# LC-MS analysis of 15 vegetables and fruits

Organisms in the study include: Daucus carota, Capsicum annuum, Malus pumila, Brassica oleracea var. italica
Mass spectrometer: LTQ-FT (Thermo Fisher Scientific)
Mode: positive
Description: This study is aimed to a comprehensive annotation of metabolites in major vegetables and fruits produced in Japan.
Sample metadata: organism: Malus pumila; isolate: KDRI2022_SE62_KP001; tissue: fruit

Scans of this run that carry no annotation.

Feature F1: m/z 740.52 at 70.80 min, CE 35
599.57: 100
600.48: 59

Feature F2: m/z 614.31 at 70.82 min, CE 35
277.37: 43
293.21: 34
302.41: 46
307.48: 29
353.48: 24
425.32: 76
433.39: 26
464.34: 23
480.31: 30
484.15: 30
485.46: 35
495.30: 26
526.29: 23
531.26: 42
543.18: 34
559.82: 69
568.18: 27
569.49: 23
570.56: 32
576.53: 54
578.21: 35
579.15: 36
582.08: 31
583.95: 34
590.39: 100
595.62: 91
596.63: 67
597.26: 48

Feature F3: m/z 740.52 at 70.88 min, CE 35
599.49: 100
600.51: 60

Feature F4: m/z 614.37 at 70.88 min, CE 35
211.14: 8
295.09: 9
297.06: 9
328.10: 8
352.43: 10
355.18: 15
359.43: 9
386.09: 10
439.25: 9
463.41: 8
468.25: 11
475.93: 16
480.93: 15
519.18: 14
524.07: 18
526.43: 15
528.46: 14
540.31: 13
553.69: 10
555.87: 15
559.95: 29
568.44: 33
572.85: 11
578.49: 24
579.19: 9
582.27: 8
583.68: 40
596.15: 100

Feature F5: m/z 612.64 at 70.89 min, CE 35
252.11: 21
253.30: 36
297.22: 20
302.22: 22
305.14: 59
311.17: 15
351.20: 16
357.14: 29
423.57: 14
436.87: 14
450.46: 17
454.66: 22
466.13: 21
470.53: 14
472.39: 21
478.57: 44
485.98: 19
500.50: 17
508.48: 15
515.60: 14
536.14: 21
553.24: 36
566.05: 43
568.87: 31
570.52: 20
576.56: 32
594.34: 100
595.28: 68

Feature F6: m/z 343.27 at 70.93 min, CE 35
307.34: 3
325.24: 100

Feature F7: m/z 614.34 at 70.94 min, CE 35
307.51: 51
316.32: 26
339.20: 34
355.43: 29
357.19: 26
377.24: 25
425.40: 27
427.55: 40
468.46: 29
482.04: 32
482.91: 36
487.77: 46
499.48: 100
508.93: 40
518.55: 28
525.20: 25
528.80: 32
536.63: 28
547.38: 33
548.65: 41
554.40: 38
570.54: 29
579.32: 55
586.89: 51
595.99: 59
596.66: 76
599.24: 50
605.18: 54

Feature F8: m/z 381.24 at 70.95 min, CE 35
209.06: 2
291.12: 2
293.19: 3
307.07: 2
308.40: 3
321.20: 2
323.34: 3
335.29: 4
363.27: 100
371.91: 2

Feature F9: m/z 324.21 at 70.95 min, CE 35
212.17: 3
268.19: 100

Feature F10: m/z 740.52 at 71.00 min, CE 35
599.51: 100

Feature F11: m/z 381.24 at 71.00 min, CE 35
290.99: 3
293.22: 4
321.17: 4
323.13: 4
335.24: 3
363.29: 100
364.37: 3

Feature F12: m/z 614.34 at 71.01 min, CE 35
283.27: 25
299.48: 19
335.34: 17
361.42: 16
368.24: 30
427.37: 21
442.21: 28
488.14: 26
499.33: 16
504.68: 35
514.38: 17
517.94: 24
540.23: 29
542.05: 20
546.13: 55
553.49: 20
558.49: 18
567.71: 37
571.26: 15
572.54: 22
578.03: 100
584.96: 38
587.17: 29
588.25: 17
590.39: 35
595.55: 88
596.63: 95
605.27: 23

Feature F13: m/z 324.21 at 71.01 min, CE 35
212.10: 3
268.16: 100

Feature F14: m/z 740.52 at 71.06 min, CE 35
599.50: 100

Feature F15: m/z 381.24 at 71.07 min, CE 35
251.11: 2
290.15: 4
293.25: 3
321.14: 5
323.30: 4
363.28: 100
364.32: 3

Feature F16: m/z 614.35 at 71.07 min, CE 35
201.17: 36
318.41: 41
319.38: 34
383.48: 30
409.39: 66
439.74: 30
442.17: 33
443.36: 32
458.45: 38
483.34: 69
500.05: 26
524.36: 39
525.98: 64
550.77: 35
554.22: 54
554.94: 49
556.12: 57
568.48: 49
569.64: 42
570.69: 34
572.04: 27
575.85: 42
577.82: 62
584.07: 51
595.20: 100
596.02: 81
596.79: 91
604.68: 34

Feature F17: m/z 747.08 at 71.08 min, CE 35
287.91: 54
327.00: 30
335.41: 30
371.14: 47
432.29: 24
452.71: 33
463.32: 32
479.89: 25
499.48: 31
537.23: 57
542.16: 23
559.11: 27
563.60: 25
582.47: 40
589.05: 33
607.47: 36
617.50: 52
633.82: 31
647.86: 35
672.93: 32
685.63: 100
703.13: 24
708.05: 29
709.12: 36
710.63: 24
728.39: 90
729.25: 71
738.62: 34

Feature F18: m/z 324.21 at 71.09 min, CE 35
212.07: 4
268.14: 100

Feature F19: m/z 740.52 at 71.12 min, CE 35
599.49: 100

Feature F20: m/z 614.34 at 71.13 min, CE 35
260.68: 13
267.05: 11
295.22: 14
308.82: 25
338.54: 14
352.16: 12
356.90: 16
358.79: 21
391.40: 19
398.32: 56
414.15: 19
429.38: 14
434.18: 43
481.07: 15
497.60: 21
509.93: 24
514.35: 19
523.68: 56
526.19: 24
535.15: 89
554.84: 26
567.38: 35
568.16: 29
570.03: 18
572.73: 19
579.64: 13
595.15: 52
596.33: 100

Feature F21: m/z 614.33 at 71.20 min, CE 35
182.94: 24
220.94: 25
305.52: 31
307.66: 32
332.63: 25
336.02: 24
340.30: 26
371.29: 38
382.14: 29
419.34: 25
427.16: 59
430.31: 28
438.65: 30
442.36: 22
473.55: 33
484.33: 24
489.58: 25
500.56: 58
520.33: 33
552.23: 30
555.44: 35
560.49: 55
578.78: 39
583.77: 39
584.60: 41
596.32: 100
597.15: 35
598.42: 89

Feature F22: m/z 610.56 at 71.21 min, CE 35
281.09: 19
293.07: 15
303.16: 11
311.08: 14
335.67: 32
344.23: 17
352.44: 16
355.13: 58
409.34: 10
410.15: 10
419.49: 10
431.48: 14
452.18: 13
464.19: 14
467.27: 21
469.40: 20
478.13: 15
488.56: 18
524.95: 20
544.48: 16
548.77: 25
553.38: 50
564.34: 11
567.60: 14
569.23: 15
574.36: 22
592.23: 100
593.43: 44

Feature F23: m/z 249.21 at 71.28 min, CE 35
100.84: 11
108.87: 3
114.92: 45
116.87: 23
123.06: 3
132.79: 3
159.02: 2
172.38: 11
173.05: 100
175.05: 10
189.07: 7
191.00: 5
193.16: 3
203.07: 4
206.98: 3
213.19: 2
218.87: 3
221.01: 4
231.06: 18

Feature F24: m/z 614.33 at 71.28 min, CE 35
278.06: 28
299.00: 14
307.74: 17
309.26: 23
319.43: 13
320.37: 17
342.22: 25
342.96: 14
352.48: 42
367.42: 14
495.11: 31
510.73: 24
526.66: 15
528.12: 21
540.21: 13
555.17: 22
557.83: 24
562.48: 16
567.84: 51
569.88: 29
571.11: 22
571.84: 15
577.49: 16
578.51: 33
591.35: 26
594.99: 14
596.24: 100
597.37: 33

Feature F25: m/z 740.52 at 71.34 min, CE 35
599.53: 100
600.51: 54

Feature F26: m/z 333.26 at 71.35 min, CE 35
116.98: 2
168.96: 2
183.04: 7
187.01: 5
198.87: 3
200.93: 9
242.98: 3
271.14: 3
273.16: 3
275.11: 2
279.26: 49
284.28: 12
285.30: 5
287.18: 13
289.15: 2
297.09: 100
315.07: 85

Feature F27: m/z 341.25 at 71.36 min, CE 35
307.23: 3
325.23: 100

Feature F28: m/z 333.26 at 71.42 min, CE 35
169.05: 3
183.06: 2
186.98: 6
200.94: 8
255.09: 3
279.19: 37
284.50: 2
287.11: 11
297.19: 100
315.04: 76

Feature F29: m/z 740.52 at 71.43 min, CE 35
599.53: 100
600.51: 53

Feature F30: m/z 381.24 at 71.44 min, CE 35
237.11: 2
267.00: 3
293.13: 4
308.21: 2
323.10: 5
335.13: 2
345.24: 2
363.29: 100

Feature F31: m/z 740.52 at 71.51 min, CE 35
599.51: 100

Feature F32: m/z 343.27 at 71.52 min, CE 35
307.23: 4
325.21: 100

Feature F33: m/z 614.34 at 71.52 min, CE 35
223.29: 9
237.30: 11
283.91: 16
290.49: 13
331.43: 9
349.35: 18
355.19: 10
377.24: 30
387.13: 11
424.39: 20
439.14: 13
441.36: 24
448.50: 9
456.14: 11
463.23: 14
507.48: 17
540.40: 14
552.06: 11
556.71: 12
568.13: 29
571.99: 14
572.87: 9
580.57: 21
587.56: 8
595.70: 100
596.43: 55
600.07: 8
604.86: 23

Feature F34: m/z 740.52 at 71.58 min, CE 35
599.52: 100

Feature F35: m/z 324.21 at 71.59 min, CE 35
212.03: 3
268.18: 100

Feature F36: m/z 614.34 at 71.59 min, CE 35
251.27: 10
296.26: 12
297.21: 10
302.25: 11
311.97: 12
336.87: 13
354.31: 19
358.15: 23
376.03: 10
387.15: 11
402.45: 11
434.31: 18
442.50: 18
447.54: 20
452.35: 14
453.72: 13
457.92: 10
466.28: 35
487.48: 10
489.11: 26
516.25: 18
518.57: 15
551.57: 11
554.68: 11
568.22: 36
579.29: 16
595.99: 100
597.14: 15

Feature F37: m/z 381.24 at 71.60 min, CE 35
209.13: 2
293.19: 3
321.13: 5
322.70: 3
323.34: 3
335.21: 3
362.10: 2
363.26: 100

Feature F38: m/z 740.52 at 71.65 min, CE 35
599.50: 100

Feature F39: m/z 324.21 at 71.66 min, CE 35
212.02: 4
268.15: 100

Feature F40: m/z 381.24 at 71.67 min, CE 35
279.10: 2
290.56: 6
293.10: 5
308.30: 3
320.84: 3
323.14: 6
363.22: 100
364.39: 3

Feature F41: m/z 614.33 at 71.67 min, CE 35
207.22: 12
235.00: 11
266.11: 39
268.94: 15
276.09: 19
279.40: 14
281.26: 13
295.16: 11
308.22: 16
352.21: 14
379.97: 27
432.50: 17
441.43: 44
476.12: 19
487.51: 19
539.17: 41
553.33: 14
554.43: 16
566.49: 13
567.87: 11
568.56: 27
578.16: 33
581.96: 18
585.56: 36
593.17: 60
596.43: 100
606.53: 15
608.36: 13

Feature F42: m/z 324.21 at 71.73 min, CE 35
212.01: 3
268.19: 100

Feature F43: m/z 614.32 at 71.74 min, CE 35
207.16: 23
217.22: 20
282.88: 18
305.44: 13
343.23: 18
366.08: 30
396.93: 27
426.12: 19
431.34: 19
434.07: 29
438.01: 27
466.38: 36
472.30: 18
486.37: 18
492.20: 14
519.58: 29
523.40: 29
538.06: 65
540.57: 16
548.08: 19
553.67: 28
568.49: 54
570.74: 30
578.14: 39
582.19: 18
591.24: 22
596.23: 100
604.57: 17

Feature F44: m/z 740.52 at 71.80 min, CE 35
599.55: 100
600.60: 47

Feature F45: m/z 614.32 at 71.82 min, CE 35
179.36: 23
232.95: 25
349.68: 24
351.97: 46
413.41: 18
422.20: 14
440.13: 24
442.16: 16
478.47: 21
485.53: 29
490.21: 26
514.14: 37
516.35: 22
523.85: 15
526.49: 14
529.37: 19
553.62: 16
554.46: 15
555.65: 26
556.43: 24
558.14: 20
560.34: 18
565.54: 64
571.30: 16
577.52: 25
595.56: 23
596.34: 100
597.27: 21

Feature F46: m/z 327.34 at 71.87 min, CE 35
309.23: 17
310.34: 100

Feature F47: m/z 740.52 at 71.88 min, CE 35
599.54: 100
600.52: 54

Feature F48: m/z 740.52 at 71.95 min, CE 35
599.50: 100
600.50: 48

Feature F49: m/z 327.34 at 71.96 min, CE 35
309.21: 17
310.33: 100

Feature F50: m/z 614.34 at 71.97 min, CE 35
213.60: 28
252.93: 39
277.24: 24
307.13: 20
325.19: 27
334.08: 33
342.47: 21
352.81: 22
369.90: 21
431.90: 53
451.68: 29
484.41: 34
498.47: 22
516.84: 44
524.15: 40
528.21: 26
540.61: 22
568.42: 57
570.40: 30
573.32: 26
583.84: 83
587.97: 60
592.87: 24
595.18: 77
596.54: 56
597.27: 100
598.23: 31
605.06: 63

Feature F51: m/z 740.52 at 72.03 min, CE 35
599.53: 100
